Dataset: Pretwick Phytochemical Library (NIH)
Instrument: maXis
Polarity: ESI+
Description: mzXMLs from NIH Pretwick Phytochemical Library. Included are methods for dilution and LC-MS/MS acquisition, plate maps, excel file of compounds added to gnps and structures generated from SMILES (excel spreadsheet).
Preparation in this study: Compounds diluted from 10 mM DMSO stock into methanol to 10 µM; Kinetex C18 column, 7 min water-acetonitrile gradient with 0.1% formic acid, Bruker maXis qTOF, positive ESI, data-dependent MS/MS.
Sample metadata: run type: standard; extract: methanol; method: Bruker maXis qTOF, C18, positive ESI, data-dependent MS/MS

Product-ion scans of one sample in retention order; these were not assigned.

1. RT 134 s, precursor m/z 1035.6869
(943.9738 100) (944.0302 61) (859.6523 27) (721.6075 22) (730.5528 13) (469.4666 5) (966.9572 5)

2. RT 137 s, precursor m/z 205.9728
(132.0448 100) (160.0351 76) (173.9540 43) (178.0545 37) (190.0467 33) (139.0067 31) (163.0376 31) (184.9614 25) (121.0607 22)

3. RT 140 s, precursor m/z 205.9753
(132.0432 100) (152.0698 40) (178.0522 40) (160.0412 35) (129.0702 28) (100.9549 18)

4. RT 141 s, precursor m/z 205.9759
(160.0402 100) (132.0467 77) (161.0362 42) (148.9907 42) (179.0571 42) (178.0545 33)

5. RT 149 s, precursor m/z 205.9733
(132.0431 100) (145.0041 48) (116.0592 43) (179.9474 33) (138.9923 29) (191.1124 27) (104.0457 23) (161.0385 17) (180.8509 12) (160.9829 5) (169.1728 5)

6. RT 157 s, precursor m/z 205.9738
(160.0416 100) (132.0447 58) (174.9001 44) (105.0286 43) (178.0436 40) (133.0459 39) (104.0521 37) (180.0677 20) (97.8614 17)

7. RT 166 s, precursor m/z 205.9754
(178.0489 100) (160.0327 92) (120.9623 50) (132.0447 47) (160.0911 47) (163.1064 46) (144.0498 45) (107.0475 44) (191.0771 44) (115.0582 43) (191.1074 43) (144.8991 38) (178.9081 36) (178.9294 34) (161.0919 31)

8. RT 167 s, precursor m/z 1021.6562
(943.9878 100) (753.9928 42) (945.0438 41) (123.9376 31) (494.7580 31) (672.7372 31) (493.8420 29) (762.1962 29) (506.8054 27) (491.8891 26) (734.8246 25) (781.2874 25) (944.9691 22) (793.3779 19) (944.0773 15) (536.1537 11) (434.7878 4) (724.2400 4)

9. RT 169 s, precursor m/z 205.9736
(132.0465 100) (145.0668 96) (133.0495 76) (148.0739 70) (119.0068 62) (128.0638 60) (160.0404 53) (166.9337 53) (160.0931 52) (116.9316 50) (120.0621 49) (105.0329 47) (105.0676 47) (178.0490 46) (110.9769 43) (103.0455 41) (176.0788 38) (134.0512 36) (117.0726 33) (177.9006 30) (107.9369 17)

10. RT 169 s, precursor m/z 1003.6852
(944.0045 100) (712.7864 45) (555.3510 41) (133.9775 37) (107.9637 35) (918.5925 35) (558.8642 34) (917.6336 33) (944.9646 33) (927.5296 32) (120.0033 30) (832.6112 28) (519.7554 25) (713.7856 24) (582.8154 21) (591.8931 20) (956.3724 20)

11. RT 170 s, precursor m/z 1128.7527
(208.1319 100) (191.1094 33) (209.1351 29) (192.1155 21) (746.7154 18) (873.6443 17) (699.7068 17) (916.5915 16) (334.9651 14) (837.7020 13) (740.7558 13) (994.5439 10) (886.2964 8) (783.8494 8) (208.1962 6) (137.0567 5)

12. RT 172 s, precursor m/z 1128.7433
(208.1331 100) (165.0899 16) (209.1303 15) (355.2875 14) (110.0458 12) (172.0562 12) (160.0931 11) (191.1030 10) (146.8172 10) (164.0865 9) (603.6445 8) (294.2381 8) (1127.0537 7) (581.8597 7) (644.8524 6)

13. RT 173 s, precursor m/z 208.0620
(132.0456 100) (145.0624 28) (159.0778 22) (121.0658 21) (160.0874 21) (117.0705 21) (178.0467 20) (133.0656 20) (104.0498 20) (144.0585 19) (150.0664 19) (115.0709 14) (133.0501 14) (165.0822 14) (151.0779 14) (116.0614 13) (136.0495 13) (161.0583 13) (135.8198 13) (99.8701 12) (156.9682 12) (160.0364 12) (124.9812 12) (138.9647 12) (146.0555 12) (177.0831 12) (106.0388 12) (174.0932 12)

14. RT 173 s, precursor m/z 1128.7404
(208.1338 100) (191.1042 29) (193.1156 21) (208.0668 12) (543.5249 12) (210.1365 11) (327.0819 11) (140.8643 11) (209.0728 10) (1060.7802 10) (192.1102 9) (209.1316 9) (204.0983 9) (207.0918 9) (814.2159 9) (903.4841 9) (715.2060 8) (208.1816 8) (877.1532 8) (158.9644 8) (160.0894 8) (208.7851 7) (290.8339 7) (893.5748 7) (814.8635 6) (526.7344 6) (944.9155 6) (992.7112 6)

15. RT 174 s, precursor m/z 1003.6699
(944.0037 100) (686.8204 49) (456.1808 48) (523.9199 40) (583.3247 40) (793.5967 40) (484.8081 38) (922.0520 38) (601.7291 37) (647.7311 36) (945.0012 36) (589.9529 35) (683.6424 35) (783.6481 35) (842.1484 34) (735.7800 32) (743.5095 32) (825.6366 32) (922.9587 32) (943.9518 32) (714.7111 30) (133.9821 27) (807.8282 27) (802.7789 23) (921.9734 13) (717.9178 10) (623.0221 5)

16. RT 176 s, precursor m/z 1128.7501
(208.1345 100) (191.1051 29) (209.1378 26) (160.0900 10) (872.0092 9) (553.8981 8) (165.0900 8) (193.8853 8) (100.9690 8) (166.0964 8) (744.7258 8) (861.9005 7) (630.7136 7) (159.0819 7) (192.1074 7) (129.0364 7) (679.7504 6) (829.7881 6) (188.0492 6) (827.5823 6) (742.9670 6) (198.2466 5) (207.9692 5) (176.0816 5) (210.1303 5) (868.7445 5) (629.8691 5) (640.9061 5)

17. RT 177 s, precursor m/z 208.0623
(132.0444 100) (117.0693 84) (160.0885 55) (115.0558 44) (133.0635 38) (176.0829 32) (191.1082 29) (104.0491 28) (145.0664 27) (160.0408 26) (159.0824 24) (161.0608 23) (179.1082 21) (103.0552 17) (146.0670 17) (161.0911 17) (147.0801 16) (129.0713 16) (144.0574 15) (178.0467 15) (137.0613 14) (107.0497 13) (179.0556 13) (105.0695 13) (105.0329 12) (118.0738 12) (165.0934 12) (177.0816 12)

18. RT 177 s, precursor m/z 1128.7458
(208.1334 100) (191.1078 27) (209.1410 18) (160.0909 6) (176.0889 6) (192.1089 6) (178.0492 5) (207.7883 5) (144.8367 5) (199.8723 5) (210.1433 5) (140.9021 4) (843.8992 4) (161.0741 4) (789.9675 4) (804.7592 4) (890.6261 4) (1026.7343 4) (583.7813 4) (165.0873 4) (149.9615 4) (166.9259 4) (180.1053 4) (179.0944 3) (877.1707 3) (207.8945 3) (159.0823 3) (807.6187 3)

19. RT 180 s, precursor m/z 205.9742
(132.0443 100) (178.0486 61) (160.0397 39) (133.0492 29) (104.0508 24) (122.0724 16) (105.0747 15) (188.0273 15) (191.1113 15) (121.0696 15) (160.0881 14) (178.0693 14) (190.0852 14) (105.0343 13) (130.9061 13) (144.0546 13) (179.0546 13) (115.0539 13) (164.0864 12) (159.0774 11) (130.0285 10) (161.0565 8) (108.0692 7) (107.9306 7) (160.0604 5) (104.0662 4)

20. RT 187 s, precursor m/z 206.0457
(132.0454 100) (138.9620 98) (176.0734 70) (145.0906 60) (160.0853 60) (128.0051 57) (173.0442 57) (188.0743 55) (110.8992 54) (128.9187 51) (144.0854 51) (145.1098 50) (145.9837 50) (168.9452 46) (177.0731 46) (146.0607 45) (132.0812 42) (191.0794 42) (190.0893 41) (160.0350 37) (162.0821 35) (163.0909 35) (161.0563 29) (131.0494 23) (191.0438 17)

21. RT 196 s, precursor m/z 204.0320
(160.0768 100) (98.9414 64) (184.9749 58) (143.0720 50) (174.9740 48) (189.0739 48) (128.0502 44) (138.9621 41) (142.0691 40) (190.0878 40) (112.0845 38) (125.0635 38) (132.0401 31) (188.7812 20) (190.0247 16)

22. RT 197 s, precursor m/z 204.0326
(188.0740 100) (131.0739 99) (160.0752 80) (189.0702 71) (130.0625 55) (189.0958 50) (143.0743 44) (158.0572 42) (161.0727 39) (190.0768 38) (119.0110 36) (101.9492 34) (115.0559 30) (115.9479 30) (171.0680 28) (124.8543 26) (174.0563 12) (171.1097 5)

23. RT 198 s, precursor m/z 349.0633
(258.0806 100) (282.9857 93) (247.0175 89) (331.2232 81) (267.9311 67) (156.8908 63) (271.0119 57) (258.1509 35)

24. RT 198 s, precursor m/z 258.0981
(157.0648 100) (199.1105 51) (101.9533 45) (149.0951 40) (144.0568 39) (159.0822 39) (200.1131 39) (115.0559 36) (121.0585 36) (201.1261 35) (134.9236 34) (171.0836 33) (199.0094 31) (242.1525 30) (157.1078 28) (158.0697 27) (138.0532 27) (170.0725 23) (167.0338 22) (134.0672 20)

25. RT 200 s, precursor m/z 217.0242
(148.0399 100) (146.0223 62) (120.0453 56) (184.0657 47) (130.0330 44) (160.1156 42) (146.0954 41) (189.1040 41) (182.8426 39) (147.0497 36) (119.9988 35) (129.0589 34) (118.0273 33) (131.0677 33) (146.0536 33) (130.0647 31) (114.0590 26) (141.0225 25) (168.9246 25) (199.1357 23) (157.0804 6) (167.1367 4)

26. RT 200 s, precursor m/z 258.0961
(157.0692 100) (199.1115 61) (133.0676 48) (200.1198 41) (145.0619 39) (174.7870 37) (158.9818 35) (121.9558 32) (130.0693 32) (141.0745 32) (202.1296 32) (146.0637 30) (201.1235 21) (243.0360 15) (185.0967 8) (202.0221 8) (159.1902 6)

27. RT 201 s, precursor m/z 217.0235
(148.0387 100) (144.0783 84) (119.0870 51) (187.0867 51) (155.0663 49) (147.0196 47) (196.9398 47) (131.0676 46) (120.9556 45) (130.0284 45) (173.1018 44) (130.0579 43) (138.9478 42) (184.0556 42) (200.0720 41) (132.0456 39) (146.0968 38) (172.0768 38) (182.0629 37) (146.0631 36) (152.9447 36) (185.0695 36) (112.0528 35) (156.0705 35) (174.0510 34) (116.9336 31) (199.0739 30) (189.0957 28)

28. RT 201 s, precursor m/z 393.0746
(248.0476 100) (279.0753 95) (186.9207 89) (337.0695 88) (267.9440 84) (302.0038 82) (322.2510 71) (129.0950 68) (239.2376 66) (272.0055 61) (149.0270 54) (184.9315 34) (237.9403 32) (216.9060 21) (210.1416 9)

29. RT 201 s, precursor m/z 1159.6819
(944.0002 100) (239.0851 44) (177.0463 38) (943.6117 36) (239.0675 32) (586.8094 32) (831.2553 32) (945.0315 30) (683.7665 29) (727.3600 29) (872.6193 28) (866.1231 27) (944.9974 26) (240.0788 26) (615.7624 26) (1012.3459 26) (239.0760 24) (882.3056 24) (570.7457 23) (946.0131 15) (578.4648 13) (944.9388 11) (840.0406 4) (1122.7666 4)

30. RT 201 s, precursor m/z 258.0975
(199.1133 100) (158.0715 98) (157.0646 80) (201.1270 75) (145.0633 54) (134.0695 52) (144.0592 48) (200.1058 48) (159.0799 46) (133.0628 45) (160.0300 40) (132.0309 39) (198.9302 33) (145.0834 24) (174.1009 24) (199.0093 10) (222.8466 6)

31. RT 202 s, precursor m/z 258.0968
(157.0632 100) (199.1141 39) (201.1316 36) (105.0727 31) (133.0646 23) (254.7120 14) (210.1127 14) (128.0592 13) (145.0626 13) (157.1028 13) (159.0771 12) (167.0852 12) (131.0471 12) (215.0720 12) (166.0809 12) (118.0554 12) (158.0730 11) (218.8773 11) (152.9496 11) (197.0963 11) (108.0712 10) (97.0539 9) (129.0747 9) (117.0671 8) (199.0149 8) (172.0638 8) (255.2459 6) (107.0453 4)

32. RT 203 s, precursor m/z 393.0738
(311.1547 100) (257.0999 92) (105.9772 90) (109.8745 79) (201.0557 79) (157.0379 77) (232.9169 71) (281.8218 71) (172.0429 69) (274.7335 62) (260.9115 60) (197.9410 56) (247.8267 10) (323.2271 10)

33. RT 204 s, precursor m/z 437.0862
(217.1084 100) (162.9665 92) (185.0535 79) (264.9489 79) (208.0581 77) (267.9963 75) (239.0962 74) (222.9567 68) (269.0139 64) (261.0435 62) (174.9556 60) (225.8158 58) (435.2734 58) (350.8892 47) (194.9480 9) (252.1900 9)

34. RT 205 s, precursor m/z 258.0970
(157.0657 100) (199.1113 80) (201.1262 33) (133.0644 25) (159.0770 24) (107.0503 20) (171.1191 16) (127.0544 15) (145.0686 14) (144.0592 14) (129.0649 11) (232.2643 9) (200.1160 9) (166.0834 9) (128.0668 8) (131.0496 8) (133.0322 8) (156.9746 8) (117.0664 7) (156.0792 7) (209.1100 7) (121.0653 7) (133.0947 7) (158.0647 7) (202.1324 7) (153.0727 7) (169.1057 7) (170.0696 7)

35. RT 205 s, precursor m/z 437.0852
(201.1263 100) (337.0733 82) (336.9235 79) (302.0626 77) (129.1041 74) (179.9610 74) (355.1145 70) (119.0132 67) (374.9544 67) (280.8303 65) (342.0611 61) (163.0300 58) (418.3012 54) (235.1090 53) (166.0450 51) (207.0029 51) (285.1224 46) (221.1001 39) (241.2552 39) (341.7188 32) (262.2248 26) (158.1422 9)

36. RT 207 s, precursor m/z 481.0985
(258.1891 100) (259.1855 89) (201.1291 72) (327.9712 71) (470.3160 67) (223.1111 57) (442.2101 57) (455.2626 57) (471.8712 56) (288.9258 55) (349.1910 55) (226.8906 52) (129.1018 51) (222.1075 51) (399.0065 49) (277.1834 48) (190.9311 47) (351.7918 47) (278.8892 43) (332.8661 41) (272.9024 40) (239.0807 39) (298.9300 37) (310.6985 35) (309.9377 23) (478.2697 21)

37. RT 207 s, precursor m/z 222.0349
(190.0842 100) (204.1026 44) (188.0718 34) (150.0663 29) (144.0783 28) (160.0768 28) (100.0451 28) (117.0585 28) (162.0860 27) (138.9597 25) (205.1157 25) (169.0358 24) (133.0529 24) (104.0560 22) (162.1215 22) (192.0879 22) (152.9570 19) (203.0871 19) (178.0570 18) (175.0266 16) (204.0639 16) (140.0292 15) (149.0173 9)

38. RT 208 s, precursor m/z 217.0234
(148.0391 100) (120.0441 57) (146.0999 54) (184.0621 31) (147.0593 30) (105.0370 22) (144.0707 22) (158.0897 22) (171.0914 21) (132.0172 21) (189.1049 21) (154.0652 21) (119.0740 20) (143.0719 18) (199.0835 18) (132.0457 18) (116.0507 17) (117.0685 17) (156.0603 17) (122.9844 16) (132.0825 16) (172.0813 16) (130.0640 16) (203.0956 16) (116.9508 16) (155.0589 16) (185.0642 16) (128.0622 15)

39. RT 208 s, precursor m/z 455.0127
(240.0890 100) (239.0776 68) (217.9772 53) (162.9741 52) (381.0295 49) (309.0764 45) (258.2021 43) (220.1250 41) (257.0967 38) (304.9301 36) (184.0314 33) (278.1756 32) (354.0427 32) (416.0654 29) (180.9770 28) (324.2299 26) (214.1595 20) (242.9957 16) (246.2611 14)

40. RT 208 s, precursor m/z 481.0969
(258.1906 100) (259.1882 63) (273.0439 42) (347.0002 40) (412.9858 40) (330.9589 37) (269.0921 35) (306.8725 32) (302.0800 29) (252.8193 28) (217.0966 27) (345.9629 24) (432.9434 21) (204.9320 20) (297.1021 14) (199.0964 11)

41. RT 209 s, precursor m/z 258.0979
(157.0654 100) (199.1119 43) (133.0657 37) (201.1277 21) (145.0652 15) (159.0804 13) (158.0695 10) (129.0710 8) (107.0506 6) (200.1149 6) (171.0792 5) (202.1314 4) (131.0488 4) (128.0632 4) (171.1161 4) (185.0953 3) (144.0570 3)

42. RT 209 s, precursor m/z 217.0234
(148.0405 100) (120.0467 85) (184.0616 72) (132.0476 35) (144.0855 35) (199.0865 33) (172.0794 30) (147.0513 29) (131.0721 28) (155.0574 28) (189.0985 23) (111.9139 22) (121.0542 18) (142.1024 18) (146.0988 18) (156.0745 18) (119.0705 18) (174.0643 18) (128.0557 17) (171.0916 17) (154.0658 16) (175.0444 16) (198.9168 16) (143.0737 15) (210.1446 15) (203.0901 15) (129.0659 14) (185.0751 14)

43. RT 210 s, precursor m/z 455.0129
(239.0822 100) (191.1018 41) (324.2336 38) (258.1875 35) (189.0466 34) (396.2288 33) (368.9935 32) (242.1248 32) (267.9410 28) (234.1458 28) (240.0882 28) (341.2299 28) (346.8484 28) (241.0946 27) (95.0837 25) (177.0918 25) (185.1293 25) (239.1239 25) (301.9867 24) (190.0961 23) (192.1073 22) (297.1160 22) (120.0468 20) (220.1329 20) (391.1267 20) (334.8664 16) (258.7430 10)

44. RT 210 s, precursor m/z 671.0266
(239.0799 100) (240.0791 88) (238.8409 32) (257.0932 30) (459.8480 24) (395.8525 23) (258.0935 23) (271.9336 22) (377.9242 22) (480.9506 22) (593.8361 22) (545.1592 20) (104.1048 19) (440.8136 19) (442.8886 19) (241.0806 19) (452.1555 18) (451.3010 17) (306.8831 16) (345.8114 15) (554.9334 15) (168.9868 15) (239.7830 12) (541.5221 12) (554.8678 10) (237.8147 8) (303.8816 8) (181.8376 5)

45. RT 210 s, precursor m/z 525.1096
(453.8159 100) (218.0949 96) (403.0162 96) (291.0443 87) (347.7720 79) (373.8494 79) (258.1863 77) (386.9421 77) (331.8685 63) (259.1946 62) (348.9272 56) (201.0869 54)

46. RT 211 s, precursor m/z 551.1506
(258.1858 100) (259.1906 24) (220.8546 12) (337.0989 10) (115.9650 10) (233.9752 10) (267.9930 10) (336.0364 10) (350.3599 9) (133.0598 9) (262.9441 9) (413.9976 9) (157.0583 9) (226.9507 9) (438.8725 9) (250.1838 8) (386.7893 8) (285.9599 8) (224.1470 5) (387.0124 5)

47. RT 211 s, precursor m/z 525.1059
(258.1827 100) (133.0621 75) (175.9943 74) (260.9276 74) (451.4826 64) (290.9152 58) (503.9149 57) (208.9662 55) (392.3280 55) (221.1860 53) (343.1958 51) (381.0024 51) (259.1753 47) (430.8210 47) (406.8448 42) (262.0372 38) (378.0208 34) (270.9399 28) (259.3195 21)

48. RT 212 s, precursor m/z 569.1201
(541.8319 100) (365.0354 89) (464.5542 89) (339.2252 87) (217.8890 78) (258.1794 78) (375.9377 78) (295.9539 73) (322.8980 69) (328.8404 69) (146.0607 60) (378.1947 58) (346.0109 56) (365.1031 56) (566.2754 53) (371.2216 49) (410.8649 49) (396.2561 42) (287.1929 11)

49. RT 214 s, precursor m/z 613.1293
(260.1277 100) (292.8941 91) (398.8436 89) (402.8203 89) (316.7229 78) (485.1934 76) (561.2617 76) (336.9198 67) (428.1688 67) (560.0411 65) (381.8030 63) (434.4556 63) (610.3159 63) (423.0200 61) (290.8336 37) (518.2404 33) (235.7320 22) (518.2858 22) (600.7842 11)

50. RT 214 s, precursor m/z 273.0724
(157.0621 100) (180.9261 37) (189.1149 36) (158.0653 33) (177.8447 33) (199.1012 27) (214.9261 27) (162.0936 26) (201.0445 26) (245.2470 25) (139.0113 25) (259.1880 24) (155.0193 24) (201.1322 24) (234.9534 24) (244.0858 24) (133.0712 23) (130.0556 20) (150.1297 20) (202.1409 20) (228.9428 19) (159.0768 18) (112.0676 14) (131.1155 10) (193.0546 3)

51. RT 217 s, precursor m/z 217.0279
(130.0649 100) (104.0501 90) (152.9548 88) (198.0030 83) (101.9474 77) (162.9311 58) (135.9452 50)
